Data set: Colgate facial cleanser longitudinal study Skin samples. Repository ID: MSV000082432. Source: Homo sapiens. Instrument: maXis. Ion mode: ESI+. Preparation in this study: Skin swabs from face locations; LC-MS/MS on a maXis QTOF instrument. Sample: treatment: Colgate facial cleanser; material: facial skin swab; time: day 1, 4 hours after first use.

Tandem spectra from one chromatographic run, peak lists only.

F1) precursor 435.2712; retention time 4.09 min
• 435.2729;100
• 163.0738;14
• 433.2647;12
• 245.1324;11
• 433.2386;10
• 401.2159;8
• 209.0751;7
• 419.2442;6
• 383.2083;6
• 159.0758;6

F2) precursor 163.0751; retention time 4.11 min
• 163.0766;100
• 105.0341;25
• 103.0530;6
• 130.0564;5
• 106.0358;5

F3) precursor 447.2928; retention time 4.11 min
• 447.2919;100
• 411.2726;4
• 261.1124;4
• 445.2207;3
• 393.2624;2
• 427.2581;2
• 445.2529;2
• 193.0469;2
• 147.1218;2
• 239.0948;2

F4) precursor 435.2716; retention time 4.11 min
• 435.2717;100
• 167.0769;8
• 433.2451;6
• 335.1844;5
• 265.1448;5
• 335.2203;4
• 346.2043;4
• 417.2726;4
• 291.1990;4
• 313.2143;4

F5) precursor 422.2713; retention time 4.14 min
• 189.1117;100
• 387.2298;100
• 420.2144;83
• 405.2345;62
• 403.2213;60
• 222.1080;53
• 153.1001;52
• 162.0978;51
• 369.2534;51
• 227.1653;46

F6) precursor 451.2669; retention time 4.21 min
• 451.2703;100
• 449.2579;43
• 251.1292;13
• 391.2127;11
• 406.3089;10
• 265.1390;9
• 417.2341;7
• 221.1540;7
• 165.0883;7
• 279.1627;7

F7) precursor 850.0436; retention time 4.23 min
• 807.9908;100
• 850.0452;39
• 675.9753;24
• 809.0001;22
• 167.0660;18
• 563.9714;15
• 319.9318;11
• 233.0816;11
• 248.0906;9
• 583.9576;8

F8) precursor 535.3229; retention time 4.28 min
• 535.3286;100
• 533.3016;71
• 251.1301;23
• 419.2423;19
• 333.2049;13
• 249.0747;13
• 337.1047;13
• 420.2440;13
• 185.1378;13
• 421.2505;12

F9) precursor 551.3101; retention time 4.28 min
• 551.3157;100
• 184.0733;56
• 549.3026;40
• 335.1825;36
• 337.1900;29
• 337.1034;23
• 549.3441;21
• 329.1584;17
• 333.1999;17
• 475.2730;17

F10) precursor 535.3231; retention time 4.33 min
• 533.3091;100
• 321.1852;33
• 156.0823;28
• 177.0628;28
• 429.2036;25
• 497.3567;25
• 161.0791;24
• 337.1680;24
• 293.2008;23
• 374.3774;23

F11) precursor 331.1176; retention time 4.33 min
• 331.1165;100
• 314.2724;56
• 137.0637;36
• 149.0606;32
• 167.0722;31
• 313.2111;25
• 217.1365;25
• 226.2066;22
• 259.1456;21
• 193.1228;20

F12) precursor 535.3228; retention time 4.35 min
• 535.3210;100
• 533.3166;55
• 533.2663;17
• 532.3359;14
• 107.0914;11
• 101.0456;11
• 335.1839;10
• 517.3370;10
• 419.2337;10
• 251.1259;9

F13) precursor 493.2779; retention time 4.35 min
• 491.2653;100
• 181.1268;67
• 477.2703;43
• 283.1543;41
• 335.1920;36
• 303.1846;32
• 216.1005;31
• 157.1019;31
• 241.0486;31
• 491.3441;31

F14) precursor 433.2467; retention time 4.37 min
• 227.1309;100
• 245.1362;81
• 415.2287;77
• 189.1090;49
• 397.2205;44
• 417.2518;35
• 430.7055;24
• 126.0661;22
• 166.0738;22
• 244.1217;22

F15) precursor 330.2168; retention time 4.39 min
• 330.2194;100
• 211.1299;57
• 311.2227;44
• 189.1101;35
• 149.0545;33
• 328.2495;29
• 294.2101;27
• 295.2228;27
• 139.1094;24
• 207.2126;22

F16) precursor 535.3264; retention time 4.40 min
• 535.3225;100
• 533.3002;42
• 191.1441;15
• 519.3474;13
• 233.1127;13
• 89.0548;12
• 213.1010;12
• 203.0917;12
• 417.2283;11
• 380.2556;11

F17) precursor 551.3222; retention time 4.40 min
• 549.3012;100
• 551.3264;62
• 359.1467;52
• 435.2399;30
• 549.3885;28
• 182.0929;26
• 309.1726;26
• 184.0713;25
• 165.0873;24
• 143.1107;22

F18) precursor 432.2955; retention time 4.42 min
• 118.0474;100
• 432.2958;69
• 163.1108;35
• 430.3272;32
• 121.0683;30
• 395.2752;30
• 365.1994;28
• 195.0963;27
• 255.2219;27
• 317.1728;27

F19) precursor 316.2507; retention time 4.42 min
• 316.2461;100
• 149.0604;77
• 150.0606;37
• 202.0768;25
• 125.0994;24
• 314.2680;23
• 85.0275;20
• 165.0700;18
• 297.2772;18
• 245.1395;17

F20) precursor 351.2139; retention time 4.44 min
• 351.2113;100
• 277.2561;14
• 193.1219;12
• 333.1975;11
• 101.0602;9
• 174.1288;9
• 279.2090;9
• 277.1945;9
• 123.0768;9
• 253.1449;8

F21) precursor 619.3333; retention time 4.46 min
• 619.3363;100
• 457.2759;9
• 617.3365;7
• 365.1082;6
• 203.0601;5
• 457.3105;4
• 540.0274;4
• 245.1492;4
• 176.1519;4
• 268.9346;4

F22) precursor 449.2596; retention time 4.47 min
• 447.2753;100
• 431.2650;79
• 157.0868;77
• 335.1976;66
• 156.0775;64
• 175.1551;55
• 281.1851;52
• 209.1273;51
• 271.1264;49
• 127.0781;48

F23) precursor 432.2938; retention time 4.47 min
• 255.2338;100
• 250.0923;28
• 237.2162;25
• 243.1330;23
• 219.2136;23
• 377.2523;22
• 330.2032;20
• 268.1683;20
• 155.0842;20
• 275.1638;17

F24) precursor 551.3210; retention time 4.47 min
• 549.3170;100
• 549.3661;45
• 184.0754;40
• 351.1793;38
• 532.3306;37
• 121.0969;35
• 315.1890;32
• 549.4277;32
• 189.1034;31
• 185.0778;30

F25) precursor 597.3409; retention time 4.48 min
• 255.2193;100
• 255.2646;65
• 595.3042;37
• 191.0888;26
• 263.1626;23
• 189.1108;21
• 256.2162;21
• 273.2252;21
• 256.2412;18
• 273.2639;17

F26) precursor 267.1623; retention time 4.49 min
• 87.0080;100
• 223.1362;87
• 233.1902;69
• 251.1732;68
• 153.0853;62
• 203.1719;58
• 220.1509;57
• 97.1003;56
• 107.0880;56
• 218.0936;55

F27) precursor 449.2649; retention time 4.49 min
• 449.2657;100
• 447.2802;20
• 447.2374;17
• 431.2556;9
• 259.1661;9
• 133.1042;9
• 251.1238;8
• 431.1920;8
• 167.1062;7
• 345.2540;7

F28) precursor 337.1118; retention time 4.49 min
• 337.1078;100
• 335.1877;20
• 335.2034;19
• 127.0786;18
• 335.2303;18
• 318.2472;17
• 241.2055;15
• 209.1302;13
• 256.0859;13
• 172.1229;12

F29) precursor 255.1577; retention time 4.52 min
• 237.2206;100
• 195.1401;93
• 97.0992;47
• 191.1484;35
• 107.0895;34
• 203.0634;33
• 239.1273;33
• 179.1477;32
• 110.1031;32
• 109.1047;31

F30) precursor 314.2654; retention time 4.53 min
• 278.2401;100
• 149.0516;32
• 296.2470;25
• 279.2424;21
• 107.0747;20
• 249.2422;18
• 248.2266;17
• 277.2083;15
• 95.0778;15
• 259.1607;12

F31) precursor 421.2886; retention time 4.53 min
• 421.2886;100
• 419.2353;16
• 419.2748;15
• 179.1048;6
• 403.2751;6
• 195.1398;6
• 357.2053;5
• 404.2831;5
• 129.0906;4
• 190.1626;4

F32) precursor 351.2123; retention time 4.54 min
• 351.2097;100
• 349.1905;26
• 125.0584;14
• 207.0951;12
• 99.0444;12
• 349.2471;11
• 215.1003;9
• 235.1520;9
• 113.0658;8
• 333.2068;8

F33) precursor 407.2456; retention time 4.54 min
• 405.2332;100
• 127.0751;74
• 249.1156;51
• 230.1656;47
• 109.1025;43
• 170.1195;41
• 131.0703;38
• 329.2495;38
• 209.1152;37
• 214.1244;37

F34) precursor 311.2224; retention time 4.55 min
• 293.2064;100
• 295.2311;60
• 172.1207;48
• 275.1925;47
• 99.0794;45
• 179.1031;39
• 147.1075;33
• 162.0978;33
• 250.2206;31
• 294.2816;30

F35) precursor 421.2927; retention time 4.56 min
• 419.2833;100
• 419.2505;40
• 403.3001;33
• 366.2513;32
• 117.0950;31
• 109.0670;27
• 330.1764;26
• 230.1530;24
• 107.0907;24
• 149.1351;24

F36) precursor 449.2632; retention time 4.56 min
• 431.2436;100
• 447.2316;91
• 259.1412;82
• 433.2610;75
• 201.1648;75
• 105.0710;72
• 241.0913;64
• 225.1526;63
• 166.0942;63
• 209.1190;63

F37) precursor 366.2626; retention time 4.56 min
• 366.2589;100
• 348.2661;38
• 348.2358;19
• 349.2040;16
• 161.0985;15
• 123.0770;14
• 248.1812;14
• 227.1588;14
• 93.0676;13
• 272.1352;13

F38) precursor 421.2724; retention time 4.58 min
• 240.2325;100
• 419.2788;20
• 403.2867;20
• 419.2389;20
• 241.2397;15
• 175.1147;12
• 155.1087;11
• 95.0837;10
• 141.0871;10
• 296.1700;10

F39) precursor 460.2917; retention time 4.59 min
• 460.2904;100
• 181.0516;68
• 267.2535;44
• 251.1257;40
• 261.1847;40
• 110.1086;36
• 155.1065;34
• 123.0845;34
• 109.1029;32
• 425.2462;32

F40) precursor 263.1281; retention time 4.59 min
• 109.0946;100
• 107.0784;79
• 153.1046;45
• 209.1121;39
• 229.0661;39
• 193.0848;38
• 261.1045;29
• 198.1622;24
• 201.1237;22
• 246.2191;18

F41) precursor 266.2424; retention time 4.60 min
• 248.2276;100
• 249.1357;92
• 183.1788;73
• 264.2396;60
• 234.2124;60
• 115.0789;54
• 232.1519;53
• 248.2512;46
• 182.1859;41
• 230.1690;40

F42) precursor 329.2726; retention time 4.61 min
• 309.2054;100
• 266.2360;90
• 189.1070;72
• 191.0845;69
• 137.1347;67
• 189.0522;65
• 207.0900;64
• 129.0922;62
• 149.0621;62
• 225.0753;59

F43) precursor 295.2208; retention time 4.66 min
• 277.2129;100
• 259.2019;37
• 171.1394;33
• 145.0981;32
• 211.0708;31
• 250.1758;28
• 148.1168;26
• 193.1592;25
• 177.1576;25
• 149.1244;22

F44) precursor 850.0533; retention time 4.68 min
• 808.0060;100
• 809.0046;33
• 850.0457;26
• 675.9960;20
• 219.1387;11
• 543.9662;9
• 847.4749;9
• 98.0719;8
• 229.1586;8
• 207.0648;7

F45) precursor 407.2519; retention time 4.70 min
• 407.2530;100
• 139.0498;24
• 405.2662;15
• 113.0587;12
• 195.1286;9
• 113.0355;9
• 405.2350;8
• 385.1439;7
• 405.1701;7
• 273.1655;7

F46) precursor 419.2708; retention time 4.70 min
• 419.2724;100
• 417.2819;23
• 399.2586;21
• 384.2285;21
• 107.0885;20
• 383.2672;20
• 317.1437;18
• 401.2713;18
• 285.1851;17
• 185.0818;15

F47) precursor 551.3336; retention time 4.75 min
• 549.2969;100
• 551.3392;82
• 549.3585;75
• 251.1155;41
• 335.1742;39
• 548.3338;30
• 544.2095;27
• 277.1943;26
• 530.2880;26
• 549.2494;25

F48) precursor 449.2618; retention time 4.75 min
• 449.2665;100
• 431.3070;46
• 447.2712;44
• 447.1985;41
• 447.2324;33
• 261.0808;33
• 431.2725;31
• 432.2249;29
• 215.1395;28
• 447.2954;28

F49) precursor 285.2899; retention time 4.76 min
• 240.2269;100
• 241.2374;19
• 242.2424;4
• 83.0403;4
• 168.1462;4
• 249.1643;4
• 121.1002;3
• 265.2330;3
• 194.1177;3
• 97.0957;3

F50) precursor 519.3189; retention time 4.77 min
• 519.3185;100
• 517.3165;52
• 501.3332;19
• 403.2304;16
• 481.3038;14
• 211.1362;14
• 284.0707;14
• 432.9271;12
• 111.0808;12
• 375.2205;12

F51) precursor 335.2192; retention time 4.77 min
• 333.1879;100
• 123.0904;70
• 280.2224;49
• 317.2175;49
• 125.0940;48
• 243.1449;48
• 187.1185;39
• 319.2028;39
• 295.1838;37
• 215.1607;37

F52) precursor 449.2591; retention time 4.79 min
• 431.2638;100
• 447.2880;71
• 121.0422;64
• 447.2419;56
• 174.0801;51
• 99.0856;50
• 432.2480;42
• 147.0759;38
• 224.1003;38
• 334.1801;36

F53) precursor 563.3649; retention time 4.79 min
• 563.3673;100
• 561.3376;26
• 127.0739;9
• 560.3193;8
• 403.2361;8
• 168.0922;8
• 133.0676;7
• 543.3424;7
• 81.0700;7
• 361.2464;7

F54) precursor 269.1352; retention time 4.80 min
• 269.1381;100
• 164.1663;18
• 97.0697;16
• 222.1924;15
• 173.1348;15
• 210.1294;15
• 149.1247;14
• 209.1951;14
• 267.1602;13
• 195.1142;13

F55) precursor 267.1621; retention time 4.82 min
• 233.2163;100
• 136.0755;80
• 188.1098;72
• 251.1643;69
• 224.1565;68
• 265.1685;68
• 154.0916;67
• 232.1426;67
• 189.1194;65
• 184.0736;58

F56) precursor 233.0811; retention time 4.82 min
• 97.1066;100
• 217.1538;88
• 217.1210;70
• 189.0997;54
• 204.1275;35

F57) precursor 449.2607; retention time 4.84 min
• 449.2596;100
• 431.2537;63
• 447.2668;15
• 432.2629;14
• 447.2407;14
• 149.1321;13
• 157.1071;8
• 252.1653;8
• 168.1400;8
• 175.0874;7

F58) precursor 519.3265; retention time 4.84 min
• 517.3196;100
• 517.2795;94
• 267.1261;43
• 225.1480;41
• 483.3057;35
• 316.2755;35
• 189.0629;34
• 269.1165;34
• 349.1754;34
• 404.2063;31

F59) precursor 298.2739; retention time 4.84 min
• 298.2764;100
• 280.2643;92
• 250.2536;35
• 278.2526;34
• 279.1921;34
• 257.2495;29
• 258.2526;29
• 199.0943;27
• 281.2065;27
• 123.0833;25

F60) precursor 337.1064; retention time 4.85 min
• 335.2200;100
• 337.1048;43
• 335.2993;28
• 317.2802;8
• 299.2740;6
• 277.2184;5
• 319.1847;5
• 181.1185;5
• 191.1635;4
• 181.1614;4

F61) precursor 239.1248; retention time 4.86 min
• 239.1260;100
• 163.0704;14
• 153.0971;9
• 229.0773;8
• 111.9843;8
• 95.0891;7
• 223.1651;6
• 222.1628;6
• 120.0824;6
• 135.0753;5

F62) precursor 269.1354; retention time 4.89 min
• 269.1315;100
• 120.0868;11
• 247.0161;8
• 250.2566;8
• 267.1112;7
• 171.1103;7
• 251.1974;7
• 267.1479;7
• 252.1255;6
• 181.1156;6

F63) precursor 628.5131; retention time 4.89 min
• 316.2860;100
• 280.2662;36
• 317.2883;15
• 250.2546;9
• 281.2645;8
• 298.2780;7
• 318.2962;5
• 295.2264;4
• 251.2625;4
• 248.2411;4

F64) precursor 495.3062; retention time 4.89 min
• 495.3018;100
• 493.2710;62
• 477.2968;61
• 493.3169;45
• 209.1532;42
• 478.3277;31
• 372.2901;31
• 475.2541;30
• 133.0985;29
• 153.0810;29

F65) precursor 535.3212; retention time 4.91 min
• 535.3152;100
• 533.3149;95
• 533.3852;67
• 257.1674;40
• 184.0734;35
• 143.1111;33
• 533.2255;33
• 532.3665;32
• 515.3015;29
• 417.2335;29

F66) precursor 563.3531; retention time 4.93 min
• 561.3429;100
• 175.0772;23
• 561.2574;23
• 196.1353;22
• 267.1541;21
• 167.0826;17
• 269.1451;17
• 423.2641;15
• 153.0956;15
• 359.1879;15

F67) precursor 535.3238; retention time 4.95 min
• 533.3080;100
• 535.3200;78
• 533.3764;54
• 277.1431;52
• 533.2648;45
• 419.2468;32
• 402.2251;29
• 319.1526;26
• 308.1650;25
• 184.0748;25

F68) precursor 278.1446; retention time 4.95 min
• 278.1454;100
• 259.2102;29
• 173.1309;28
• 93.0696;25
• 221.1500;25
• 107.0848;25
• 187.1435;24
• 83.0885;23
• 219.1749;23
• 205.1206;21

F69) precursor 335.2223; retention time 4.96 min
• 333.2059;100
• 165.0910;98
• 125.0996;96
• 186.0695;84
• 319.1995;64
• 255.1531;62
• 317.1332;59
• 231.1691;57
• 309.2279;57
• 333.1706;53

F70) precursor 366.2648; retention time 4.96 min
• 348.2509;100
• 349.2529;46
• 148.1164;22
• 181.0874;16
• 191.1371;16
• 364.3020;16
• 287.0804;15
• 156.0602;15
• 225.1091;15
• 347.1998;15

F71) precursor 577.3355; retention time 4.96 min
• 577.3318;100
• 575.3156;47
• 175.0677;23
• 173.0948;21
• 461.2593;20
• 265.1413;19
• 333.1760;19
• 574.3472;18
• 321.2030;18
• 227.1657;17

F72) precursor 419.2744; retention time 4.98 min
• 419.2732;100
• 417.2275;25
• 156.1094;16
• 285.2147;12
• 343.1248;11
• 367.2870;11
• 315.1960;11
• 187.1065;11
• 121.0407;11
• 401.2675;10

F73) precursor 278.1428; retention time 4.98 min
• 278.1427;100
• 177.1643;45
• 125.0615;31
• 137.0936;31
• 222.1983;29
• 231.0592;29
• 203.0827;28
• 243.2032;28
• 276.2422;28
• 222.1554;26

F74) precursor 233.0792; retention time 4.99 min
• 233.0796;100
• 153.0952;12
• 216.0737;12
• 215.1557;11
• 175.1491;10
• 199.0647;9
• 215.1779;7
• 217.1435;7
• 175.1132;5

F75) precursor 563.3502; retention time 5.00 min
• 563.3428;100
• 561.3376;39
• 561.2674;13
• 317.1692;10
• 543.3006;9
• 449.2536;9
• 561.2043;8
• 361.1798;8
• 337.1099;7
• 476.2964;7

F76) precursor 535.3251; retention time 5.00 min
• 535.3233;100
• 533.3077;56
• 533.2502;26
• 515.3085;19
• 532.3678;18
• 165.0862;17
• 159.1021;13
• 277.1794;12
• 123.0789;12
• 283.1957;11

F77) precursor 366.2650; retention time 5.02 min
• 366.2678;100
• 348.2547;61
• 349.2576;22
• 170.0814;7
• 156.0729;6
• 110.0707;5
• 275.2088;5
• 347.2540;5
• 102.0595;4
• 280.1921;4

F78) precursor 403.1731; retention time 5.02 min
• 403.1734;100
• 401.2342;9
• 173.1339;7
• 289.1742;7
• 401.2666;6
• 162.0678;6
• 385.2608;6
• 171.1050;6
• 283.1888;6
• 183.1054;5

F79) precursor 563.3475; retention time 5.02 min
• 563.3444;100
• 561.3476;79
• 561.3017;39
• 371.2523;17
• 232.1656;16
• 385.2412;16
• 233.1195;12
• 447.2745;11
• 251.1392;11
• 317.1793;10

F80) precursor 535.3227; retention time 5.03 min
• 533.3110;100
• 535.3219;95
• 533.3878;46
• 499.2665;24
• 517.3158;24
• 291.1581;20
• 395.2430;20
• 251.1320;18
• 303.1715;18
• 209.1157;18

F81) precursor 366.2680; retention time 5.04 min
• 366.2716;100
• 348.2542;30
• 156.0771;11
• 349.2611;10
• 110.0697;10
• 320.2669;3
• 306.2440;3
• 157.0805;2
• 111.0766;2
• 212.1305;2

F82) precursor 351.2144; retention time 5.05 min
• 351.2115;100
• 349.1946;31
• 349.2346;31
• 173.1264;16
• 201.1332;16
• 151.1088;16
• 143.1092;15
• 331.3035;15
• 113.0619;15
• 343.1943;15

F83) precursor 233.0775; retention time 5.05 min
• 233.0783;100
• 151.0881;15
• 216.1736;12

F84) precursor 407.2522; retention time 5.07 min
• 407.2531;100
• 389.2440;38
• 405.2302;12
• 205.1269;5
• 405.2818;5
• 206.2015;5
• 155.1415;5
• 373.0958;5
• 233.1081;4
• 123.0839;4

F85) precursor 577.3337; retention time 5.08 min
• 577.3375;100
• 575.3166;74
• 231.1360;22
• 211.1316;19
• 125.0915;15
• 574.3486;14
• 330.3060;14
• 534.2380;14
• 202.1279;14
• 575.2686;13

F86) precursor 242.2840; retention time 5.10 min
• 242.2804;100
• 195.1367;12
• 149.1322;11
• 225.1898;9
• 223.1340;9
• 153.1238;8
• 97.0646;7
• 123.1152;7
• 223.0957;7
• 110.1075;7

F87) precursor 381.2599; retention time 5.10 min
• 381.2589;100
• 379.2474;9
• 379.2086;8
• 223.1373;3
• 123.0431;3
• 167.1090;3
• 257.1065;3
• 133.1020;3
• 165.0490;3
• 244.1550;2

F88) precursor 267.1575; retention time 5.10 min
• 248.2351;100
• 99.0399;79
• 150.0981;79
• 155.0427;79
• 168.0980;74
• 265.0538;74
• 173.1335;70
• 233.2337;69
• 251.2422;68
• 147.1176;63

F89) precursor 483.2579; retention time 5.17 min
• 483.2551;100
• 189.1114;10
• 127.0751;9
• 207.1007;8
• 195.0981;6
• 209.1517;6
• 261.1810;6
• 266.2145;6
• 481.3139;6
• 147.1151;6

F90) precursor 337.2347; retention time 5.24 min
• 335.2192;100
• 337.2330;92
• 229.2424;18
• 213.1582;18
• 161.0942;17
• 121.0660;16
• 159.0766;16
• 233.1608;15
• 217.1397;15
• 165.1256;14

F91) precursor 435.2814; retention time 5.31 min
• 433.2583;100
• 109.0669;95
• 229.0635;93
• 153.1100;86
• 179.0674;82
• 297.1460;79
• 151.1491;77
• 417.2662;77
• 166.1334;74
• 321.1320;72

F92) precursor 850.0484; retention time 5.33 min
• 808.0076;100
• 850.0542;40
• 807.9389;20
• 808.9996;16
• 299.9373;9
• 675.9689;7
• 431.9850;7
• 676.0529;7
• 808.9321;6
• 236.9553;6

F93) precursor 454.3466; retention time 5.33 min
• 454.3425;100
• 408.3376;19
• 229.1504;9
• 141.0913;9
• 410.3505;8
• 381.3334;7
• 125.0987;7
• 318.2033;7
• 393.2648;5
• 233.1441;5

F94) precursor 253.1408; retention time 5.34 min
• 251.2075;100
• 237.2236;93
• 235.2413;87
• 111.1165;66
• 193.1606;60
• 125.1010;58
• 235.1591;53
• 207.1569;52
• 99.0443;48
• 157.0957;36

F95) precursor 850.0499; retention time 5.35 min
• 808.0023;100
• 850.0550;46
• 809.0127;21
• 675.9843;14
• 563.9536;10
• 245.9393;8
• 655.9448;7
• 161.0973;6
• 777.4705;5
• 810.0032;5

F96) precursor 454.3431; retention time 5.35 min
• 454.3402;100
• 223.0931;8
• 107.0827;7
• 364.2028;7
• 435.2675;7
• 295.2043;6
• 330.2330;6
• 272.2068;6
• 381.3230;5
• 211.0913;5

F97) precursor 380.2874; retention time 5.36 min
• 380.2852;100
• 350.1879;25
• 344.2244;22
• 211.1739;21
• 361.2484;21
• 97.0691;20
• 333.1640;19
• 325.2425;18
• 134.1073;18
• 338.1715;18

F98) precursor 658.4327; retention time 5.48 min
• 344.3156;100
• 308.2920;35
• 345.3190;26
• 326.3057;18
• 309.2941;11
• 278.2891;6
• 346.3199;5
• 327.3026;3
• 310.2979;2
• 290.2806;2

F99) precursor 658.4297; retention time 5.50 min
• 344.3086;100
• 326.3070;50
• 308.3002;46
• 337.1042;39
• 345.3127;35
• 282.2825;33
• 233.1173;32
• 338.1080;31
• 309.2978;25
• 333.2078;22

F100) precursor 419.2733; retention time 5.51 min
• 419.2764;100
• 417.2679;15
• 417.3486;12
• 90.0564;8
• 169.0988;8
• 95.0492;7
• 333.1891;6
• 207.1870;6
• 368.2510;5
• 384.2189;5

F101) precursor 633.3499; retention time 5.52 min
• 337.1003;100
• 319.2231;34
• 338.1117;23
• 631.4047;20
• 333.2066;12
• 503.3035;12
• 349.1716;11
• 631.3658;10
• 271.2060;10
• 91.0576;9

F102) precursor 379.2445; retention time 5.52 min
• 377.2292;100
• 267.1540;50
• 361.2756;50
• 279.2273;34
• 125.0942;33
• 333.1785;32
• 132.1071;31
• 360.2122;30
• 93.0683;28
• 122.1111;25

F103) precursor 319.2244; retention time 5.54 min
• 121.0950;100
• 207.1908;99
• 131.0599;87
• 203.1049;86
• 109.0687;83
• 235.2126;82
• 301.2532;82
• 303.1811;82
• 265.2053;76
• 280.2126;76

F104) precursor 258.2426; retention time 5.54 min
• 258.2391;100
• 240.2345;23
• 211.1303;18
• 95.0841;15
• 76.0761;10
• 181.1245;9
• 229.2111;9
• 83.0836;9
• 167.1151;9
• 201.1852;8

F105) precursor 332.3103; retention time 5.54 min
• 314.3049;100
• 296.3005;92
• 149.0614;73
• 106.0525;63
• 330.2933;59
• 284.2977;51
• 150.0662;50
• 123.0417;46
• 241.2706;39
• 175.0768;37

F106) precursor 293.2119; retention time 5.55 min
• 163.0454;100
• 235.0984;100
• 111.0869;92
• 215.1874;70
• 235.1502;61
• 234.2030;60
• 196.1266;57
• 207.0629;53
• 237.1663;52
• 196.1645;48

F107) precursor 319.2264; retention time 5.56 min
• 319.2298;100
• 109.0952;11
• 105.0712;10
• 139.1189;10
• 299.2619;10
• 246.2364;9
• 219.1111;9
• 253.1244;9
• 109.0618;7
• 158.1048;7

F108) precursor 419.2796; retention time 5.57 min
• 185.1197;100
• 417.3419;100
• 109.0656;81
• 125.0976;78
• 383.1948;78
• 215.1733;74
• 207.0999;73
• 213.1101;73
• 219.1038;73
• 271.1652;68

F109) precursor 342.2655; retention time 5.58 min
• 342.2683;100
• 106.0521;97
• 163.0820;25
• 237.2219;24
• 295.2441;19
• 105.0750;17
• 88.0386;16
• 97.1030;15
• 201.1514;15
• 273.1956;15

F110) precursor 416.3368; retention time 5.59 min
• 416.3423;100
• 85.0307;9
• 281.1394;5
• 300.2071;5
• 211.0196;4
• 103.0419;4
• 208.1420;4
• 112.1236;4
• 133.1052;4
• 205.0837;4

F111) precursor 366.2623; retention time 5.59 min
• 366.2627;100
• 348.2572;16
• 165.0842;15
• 228.1046;13
• 135.0808;13
• 179.1069;12
• 329.9599;12
• 159.1113;12
• 109.1003;11
• 158.0793;11

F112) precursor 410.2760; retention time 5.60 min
• 138.0232;100
• 229.1409;63
• 149.1304;50
• 169.1049;40
• 381.1483;35
• 391.2990;35
• 243.1669;34
• 163.0732;33
• 163.1143;32
• 223.1323;31

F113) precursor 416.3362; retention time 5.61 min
• 416.3419;100
• 85.0338;13
• 145.0537;10
• 119.0898;7
• 299.1808;6
• 298.2715;5
• 284.1367;5
• 245.1176;5
• 203.1056;5
• 221.2262;5

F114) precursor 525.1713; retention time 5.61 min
• 523.3193;100
• 211.0864;58
• 327.2682;56
• 522.3220;54
• 169.0972;53
• 491.2879;53
• 295.2353;47
• 241.1063;46
• 165.0486;44
• 165.0824;42

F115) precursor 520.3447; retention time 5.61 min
• 184.0727;100
• 520.3426;63
• 191.1008;24
• 518.3376;20
• 309.1599;19
• 185.0742;18
• 251.1229;17
• 97.1046;17
• 500.3205;16
• 518.3754;16

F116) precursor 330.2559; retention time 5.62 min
• 106.0514;100
• 330.2574;77
• 278.2198;19
• 312.2503;17
• 233.1539;15
• 313.1822;15
• 126.1001;14
• 107.0525;14
• 295.2334;13
• 314.3719;13

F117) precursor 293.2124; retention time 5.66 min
• 293.2152;100
• 151.1204;11
• 275.2046;9
• 107.0920;7
• 165.1296;6
• 223.1428;5
• 291.2487;5
• 179.1453;4
• 248.1675;4
• 235.2189;4

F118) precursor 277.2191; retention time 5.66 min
• 277.2186;100
• 135.1136;17
• 149.1358;17
• 203.0872;13
• 123.1107;13
• 259.2035;11
• 249.0444;10
• 275.1974;9
• 189.1212;9
• 109.0627;8
